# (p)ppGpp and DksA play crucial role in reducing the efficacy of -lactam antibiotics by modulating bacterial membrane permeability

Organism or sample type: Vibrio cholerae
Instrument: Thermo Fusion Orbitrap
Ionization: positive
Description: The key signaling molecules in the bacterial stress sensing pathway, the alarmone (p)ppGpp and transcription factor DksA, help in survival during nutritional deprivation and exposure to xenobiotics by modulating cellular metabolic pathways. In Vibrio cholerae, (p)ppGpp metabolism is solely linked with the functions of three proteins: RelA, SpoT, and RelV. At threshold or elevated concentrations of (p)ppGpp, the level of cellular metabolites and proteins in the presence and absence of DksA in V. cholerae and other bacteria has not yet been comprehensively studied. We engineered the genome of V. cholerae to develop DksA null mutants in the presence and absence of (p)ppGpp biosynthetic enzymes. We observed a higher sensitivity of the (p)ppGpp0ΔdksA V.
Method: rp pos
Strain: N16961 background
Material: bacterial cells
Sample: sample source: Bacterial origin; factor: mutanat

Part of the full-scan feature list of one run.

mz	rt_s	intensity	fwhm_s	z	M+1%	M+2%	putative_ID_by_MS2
149.023	614	2.6e5	7	-	-	-
311.126	614	1.7e5	7	-	-	-
205.086	614	1.7e5	7	-	-	-	C12H13O3+
74.097	614	1.1e5	155	-	-	-
324.217	614	7.0e4	7	-	-	-
163.039	614	4.9e4	7	-	-	-
412.379	614	4.5e4	12	-	-	-
207.174	614	4.1e4	39	-	-	-
316.309	616	4.2e4	23	2	42	-
371.327	618	3.4e5	7	-	-	-	C21H43N2O3+
706.502	618	3.1e5	21	1	41	9	C37H73NO9P+
367.282	618	2.3e5	7	1	22	-
272.222	618	2.0e5	7	-	-	-
79.021	618	1.4e5	185	-	-	-
293.209	618	7.7e4	9	-	-	-
271.227	618	6.2e4	11	-	-	-
345.300	618	4.9e4	7	-	-	-
362.326	618	4.7e4	7	-	-	-
321.150	620	1.6e5	9	1	15	-
741.468	620	7.3e4	73	-	-	-
719.487	620	5.7e4	71	-	-	-
612.593	620	5.0e4	32	1	44	-
736.513	620	4.5e4	61	-	-	-
271.169	621	1.5e5	5	-	-	-	C18H23O2+
343.132	621	1.5e5	11	1	16	-
228.196	621	4.8e4	11	-	-	-
426.262	623	9.9e5	7	1	21	2
448.244	623	8.7e4	5	-	-	-
285.242	623	4.7e4	16	-	-	-
221.190	625	6.8e4	9	-	-	-
740.520	627	2.6e5	37	1	48	12
680.486	627	1.8e5	16	1	36	10
427.378	627	4.8e4	16	1	29	-
315.157	629	1.6e5	9	1	20	-
293.175	629	1.4e5	9	1	16	-
378.746	629	1.2e5	41	2	40	-
312.326	629	5.2e4	9	-	-	-
370.758	629	5.2e4	29	-	-	-
749.534	629	4.8e4	64	-	-	-
205.159	630	4.9e5	7	1	13	-	C14H21O+
270.316	630	4.1e5	5	-	-	-	C18H40N+
123.081	630	1.0e5	7	-	-	-
704.486	630	9.1e4	16	1	43	-
328.321	630	7.9e4	7	-	-	-
466.535	630	5.4e4	21	1	36	-
354.410	630	4.2e4	5	-	-	-
452.277	632	4.2e6	14	1	23	3	LPE 16:1, C21H42NO7P [M+H]+
384.347	632	2.5e6	9	1	25	3	C23H46NO3+
338.342	632	8.1e5	12	1	24	3	C22H44NO+
474.259	632	3.4e5	11	1	24	-
789.669	632	7.0e4	7	1	50	-
545.416	632	5.1e4	11	1	37	-
429.405	632	4.8e4	11	-	-	-
281.248	632	4.5e4	9	-	-	-
245.616	632	4.2e4	5	-	-	-
406.329	634	1.2e6	11	1	25	3
486.379	634	1.8e5	5	-	-	-	C27H52NO6+
321.240	634	7.4e4	11	-	-	-
651.567	636	4.8e5	21	1	44	10	C39H75N2O5+
543.400	636	2.6e5	5	-	-	-	C29H55N2O7+
577.520	636	8.8e4	78	1	42	-
649.551	636	7.8e4	20	1	44	-
447.347	636	5.3e4	14	1	25	-
319.224	636	5.1e4	9	-	-	-
469.329	636	4.0e4	11	-	-	-
309.204	638	3.6e5	7	1	17	-
335.165	638	2.8e5	11	1	18	-
357.147	638	2.2e5	11	1	18	-	C24H21O3+
769.499	638	1.8e5	53	1	44	-	C40H75O10P [M+Na]+
311.258	638	1.3e5	14	1	20	-	C19H35O3+
483.272	638	1.1e5	7	1	24	-
505.254	638	1.0e5	7	1	23	-
287.222	638	7.3e4	9	-	-	-
554.551	638	6.9e4	20	1	38	-
304.248	638	6.3e4	7	-	-	-
465.261	638	6.0e4	9	-	-	-
431.155	638	4.8e4	12	-	-	-
441.298	638	4.3e4	78	1	30	-
718.538	639	3.7e6	41	1	42	10	PE 34:1, C39H76NO8P [M+H]+
293.209	639	3.1e5	5	-	-	-
284.295	639	2.1e5	9	1	19	-
771.516	639	7.0e4	64	1	45	-
355.215	639	6.8e4	7	-	-	-
765.547	639	5.6e4	46	1	72	50
748.521	639	5.4e4	61	-	-	-
377.197	639	4.8e4	7	-	-	-
369.231	639	4.7e4	11	-	-	-
580.445	639	3.9e4	9	-	-	-
744.554	641	9.3e5	39	1	46	-
259.206	641	1.3e5	9	-	-	-
431.179	641	5.0e4	12	1	31	-
281.187	641	5.0e4	5	-	-	-
329.172	641	4.6e4	9	-	-	-
553.390	641	4.4e4	16	1	35	-
676.491	643	1.6e5	23	1	40	6	PE 31:1, C36H70NO8P [M+H]+
531.408	643	5.4e4	16	1	35	-
312.326	643	5.2e4	14	1	21	-
537.535	643	4.3e4	34	1	36	-
650.476	643	4.1e4	16	1	36	-
307.190	643	4.1e4	11	-	-	-
381.298	645	1.6e6	7	1	24	-
341.305	645	6.9e5	7	1	22	-	C21H41O3+
359.316	645	2.8e5	7	-	-	-	MG 18:0, C21H42O4 [M+H]+
455.334	645	1.6e5	9	1	29	-
443.268	645	7.2e4	7	-	-	-
228.232	645	6.2e4	7	-	-	-
415.342	645	5.5e4	9	-	-	-
450.379	645	5.2e4	9	-	-	-
421.223	645	4.7e4	7	-	-	-
319.284	645	4.4e4	9	-	-	-
364.261	646	5.3e5	5	1	20	-
399.358	646	1.9e5	5	-	-	-
321.240	646	1.0e5	11	-	-	-
371.258	646	9.7e4	9	-	-	-
313.274	646	5.9e4	16	-	-	-
299.258	648	1.1e5	11	1	20	-
664.492	648	1.1e5	20	1	44	10	PE 30:0, C35H70NO8P [M+H]+
703.454	648	6.0e4	18	1	47	-
303.232	648	5.8e4	11	-	-	-
465.249	648	4.0e4	9	-	-	-
688.491	650	7.2e6	18	1	42	7
710.473	650	4.3e5	16	1	38	7
363.723	650	1.7e5	18	2	41	-
594.582	650	1.5e5	36	1	44	7	C38H76NO3+
698.499	650	1.5e5	18	1	51	13	C42H68NO7+
283.263	650	1.0e5	12	1	19	-
355.734	650	7.2e4	14	2	49	-
485.289	650	6.2e4	7	-	-	-
323.256	650	4.7e4	9	-	-	-
371.709	650	4.4e4	12	2	43	-
507.329	654	9.6e4	9	-	-	-
590.426	654	9.0e4	9	1	33	-
546.400	654	8.8e4	9	1	30	-
634.453	654	8.7e4	9	-	-	-
463.303	654	8.5e4	7	-	-	-
551.355	654	8.4e4	9	-	-	-
722.505	654	7.5e4	11	1	29	-
502.374	654	7.5e4	9	-	-	-
678.478	654	7.3e4	9	-	-	-
595.382	654	7.0e4	9	-	-	-
639.408	654	6.5e4	9	-	-	-
766.535	654	6.2e4	39	-	-	-
328.285	654	6.0e4	9	-	-	-
366.373	654	6.0e4	11	1	33	-
419.277	654	5.9e4	7	-	-	-
458.348	654	5.7e4	9	-	-	-
683.434	654	5.5e4	9	-	-	-
727.461	654	4.1e4	9	-	-	-
714.505	655	5.9e4	25	1	44	-
349.181	657	1.5e5	9	1	22	-
371.163	657	7.1e4	11	-	-	-
261.221	657	6.1e4	12	1	23	-
647.465	657	4.8e4	41	-	-	-
589.480	657	4.1e4	39	1	36	-
662.476	659	3.3e6	14	1	38	7
692.523	659	1.1e6	25	1	42	10	PE 32:0, C37H74NO8P [M+H]+
575.503	659	2.4e5	62	1	39	-
684.457	659	1.7e5	12	1	34	7
764.543	659	1.3e5	46	-	-	-	PG 34:2, C40H75O10P [M+NH4]+
310.311	659	1.2e5	9	-	-	-
747.517	659	1.1e5	62	-	-	-	C40H76O10P+
350.715	659	7.5e4	11	2	39	-
610.541	659	5.5e4	37	1	43	-
365.739	659	4.0e4	18	2	37	-
512.416	661	1.8e5	9	1	27	-	C26H58NO8+
256.263	661	1.6e5	20	-	-	-
468.390	661	1.6e5	9	1	22	-
473.345	661	1.5e5	9	1	28	-
556.442	661	1.4e5	9	-	-	-
640.624	661	1.4e5	21	-	-	-	C40H82NO4+
429.319	661	1.3e5	7	1	26	-
517.371	661	1.3e5	9	1	28	-
600.468	661	1.2e5	9	1	29	-
561.397	661	1.1e5	9	1	32	-
428.337	661	9.4e4	7	-	-	-
605.423	661	8.9e4	7	1	28	-
424.363	661	7.7e4	7	-	-	-
644.494	661	7.6e4	9	1	33	-
451.363	661	7.1e4	9	-	-	-
649.450	661	5.8e4	7	1	34	-
495.389	661	5.7e4	7	1	28	-
732.546	661	4.3e4	14	-	-	-
450.319	661	4.3e4	5	-	-	-
539.416	661	4.3e4	7	-	-	-
496.340	662	1.1e5	7	1	28	-
336.326	662	4.2e4	7	-	-	-
381.298	664	1.7e7	9	1	23	3
454.293	664	1.3e7	7	1	24	3	LPE 16:0, C21H44NO7P [M+H]+
359.316	664	3.9e6	9	1	22	2	MG 18:0, C21H42O4 [M+H]+
376.342	664	3.3e6	9	1	23	2	MG 18:0, C21H42O4 [M+NH4]+
739.606	664	3.0e6	7	1	46	11
341.305	664	1.3e6	9	1	24	-	C21H41O3+
476.275	664	3.7e5	7	1	21	-	LPE 16:0, C21H44NO7P [M+Na]+
397.272	664	2.6e5	9	1	28	6
459.240	664	1.8e5	9	1	22	32
557.444	664	1.4e5	7	1	29	-
436.282	664	1.3e5	7	-	-	-
642.603	664	4.0e4	9	-	-	-
443.268	666	4.5e5	9	1	21	-
537.395	666	4.2e5	16	1	36	6
